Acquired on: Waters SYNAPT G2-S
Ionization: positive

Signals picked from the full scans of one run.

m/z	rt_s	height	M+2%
420.178	473	6.7e2	-
687.200	473	6.5e2	-
424.177	473	6.3e2	-
180.087	473	5.7e2	-
356.181	474	2.0e3	-
361.088	474	1.8e3	-
204.123	474	1.7e3	-
297.108	474	1.5e3	-
290.134	474	1.3e3	-
240.269	474	1.3e3	-
835.237	474	7.9e2	-
368.061	474	7.0e2	-
333.175	474	6.8e2	-
272.125	474	6.1e2	-
370.060	474	5.6e2	-
194.045	474	5.3e2	-
322.107	474	4.8e2	-
170.081	475	2.0e3	-
254.103	475	1.9e3	-
486.503	475	1.1e3	-
260.150	475	9.8e2	-
242.015	475	9.7e2	-
152.070	475	9.4e2	-
317.094	475	9.4e2	-
252.021	475	6.9e2	-
303.159	475	6.8e2	-
313.140	475	6.4e2	-
451.254	475	5.8e2	-
327.096	476	2.6e3	-
271.130	476	2.6e3	-
238.069	476	2.3e3	-
311.122	476	2.0e3	-
184.097	476	1.6e3	-
304.141	476	1.0e3	-
207.065	476	8.3e2	-
198.076	476	8.1e2	-
248.092	476	7.0e2	-
231.124	476	5.4e2	-
810.375	476	4.8e2	-
437.239	477	2.4e3	-
268.080	477	1.2e3	-
321.081	477	7.6e2	-
242.065	477	7.5e2	-
393.102	477	7.2e2	-
299.108	477	5.6e2	-
190.090	477	5.4e2	-
152.107	477	5.1e2	-
186.076	477	5.0e2	-
200.091	477	4.9e2	-
496.166	478	2.4e3	-
227.103	478	1.4e3	-
141.055	478	5.6e2	-
238.036	478	5.1e2	-
325.136	478	4.9e2	-
440.214	479	1.9e3	-
230.103	479	1.8e3	-
569.275	479	5.5e2	-
231.086	479	4.8e2	-
360.214	479	4.8e2	-
404.058	480	2.4e3	-
144.065	480	2.2e3	-
226.069	480	2.1e3	-
155.082	480	2.0e3	-
142.050	480	1.8e3	-
420.034	480	1.7e3	-
160.040	480	1.2e3	-
178.050	480	1.2e3	-
486.198	480	9.3e2	-
240.086	480	8.4e2	-
315.156	480	7.7e2	-
132.045	480	7.1e2	-
228.028	480	6.9e2	-
273.077	480	5.3e2	-
170.045	480	4.9e2	-
724.338	480	4.9e2	-
212.103	481	2.0e3	-
344.134	481	1.9e3	-
290.087	481	1.9e3	-
168.102	481	1.7e3	-
151.075	481	1.7e3	-
256.093	481	1.6e3	-
425.239	481	7.6e2	-
541.262	481	7.4e2	-
308.097	481	6.8e2	-
364.064	481	6.6e2	-
127.086	481	6.1e2	-
301.151	481	5.8e2	-
124.039	481	5.6e2	-
487.158	481	5.0e2	-
568.272	482	1.8e3	-
511.251	482	1.7e3	-
265.085	482	1.3e3	-
315.084	482	1.1e3	-
431.250	482	1.0e3	-
195.044	482	9.8e2	-
598.281	482	8.9e2	-
515.538	482	8.4e2	-
348.090	482	8.3e2	-
365.142	482	7.6e2	-
303.167	482	6.2e2	-
330.120	482	5.5e2	-
140.071	482	5.2e2	-
176.092	483	2.0e3	-
360.129	483	1.4e3	-
317.171	483	1.3e3	-
312.156	483	1.2e3	-
381.117	483	6.1e2	-
317.097	483	5.1e2	-
328.082	483	5.1e2	-
116.071	484	1.7e3	-
231.069	484	1.5e3	-
300.155	484	9.8e2	-
248.094	484	9.7e2	-
297.099	484	7.2e2	-
109.076	484	5.8e2	-
197.140	484	5.6e2	-
295.114	484	5.1e2	-
270.100	486	1.2e3	-
288.083	486	9.4e2	-
171.077	486	9.2e2	-
267.035	486	7.6e2	-
312.105	486	7.5e2	-
192.033	486	7.5e2	-
238.039	486	5.7e2	-
255.065	487	2.2e3	-
447.092	487	1.0e3	-
274.059	487	9.6e2	-
126.022	487	9.3e2	-
286.042	487	7.5e2	-
786.362	487	6.7e2	-
472.107	487	6.6e2	-
615.170	487	5.2e2	-
413.239	488	2.2e3	-
196.061	488	2.2e3	-
255.084	488	8.1e2	-
232.099	488	5.7e2	-
438.243	488	5.3e2	-
213.075	489	1.3e3	-
148.060	489	6.0e2	-
102.055	489	5.8e2	-
408.180	490	9.7e2	-
204.135	490	7.3e2	-
357.141	490	5.8e2	-
129.055	490	5.2e2	-
155.070	490	4.8e2	-
241.049	492	2.3e3	-
360.129	492	1.4e3	-
302.135	492	9.9e2	-
318.170	492	5.3e2	-
247.130	492	5.0e2	-
192.102	493	2.4e3	-
126.055	493	2.3e3	-
317.171	493	1.8e3	-
342.119	493	1.6e3	-
542.257	493	9.3e2	-
300.154	493	8.2e2	-
241.118	493	6.1e2	-
347.157	493	6.1e2	-
244.165	493	5.9e2	-
211.144	493	5.8e2	-
248.088	493	5.0e2	-
319.161	494	2.0e3	-
340.010	494	1.6e3	-
610.183	494	1.1e3	-
324.036	494	9.6e2	-
292.102	494	6.4e2	-
324.158	494	5.6e2	-
178.017	494	5.3e2	-
298.123	494	5.1e2	-
194.118	494	4.8e2	-
686.201	495	1.7e3	-
271.060	495	1.6e3	-
447.093	495	1.4e3	-
204.033	495	1.0e3	-
246.146	495	7.4e2	-
623.126	495	7.3e2	-
351.176	496	1.3e3	-
223.119	496	1.0e3	-
258.097	496	9.4e2	-
342.203	496	5.1e2	-
213.087	497	1.4e3	-
129.066	497	1.2e3	-
333.166	497	9.1e2	-
111.055	497	8.9e2	-
387.225	497	7.4e2	-
786.366	497	6.5e2	-
343.064	497	6.3e2	-
180.102	497	5.9e2	-
103.039	497	5.3e2	-
199.060	498	1.8e3	-
110.072	498	1.4e3	-
179.071	498	1.3e3	-
217.071	498	1.3e3	-
156.077	498	1.2e3	-
115.039	498	6.8e2	-
197.082	498	6.5e2	-
164.082	498	5.6e2	-
181.109	498	4.9e2	-
180.076	498	4.9e2	-
210.087	499	1.8e3	-
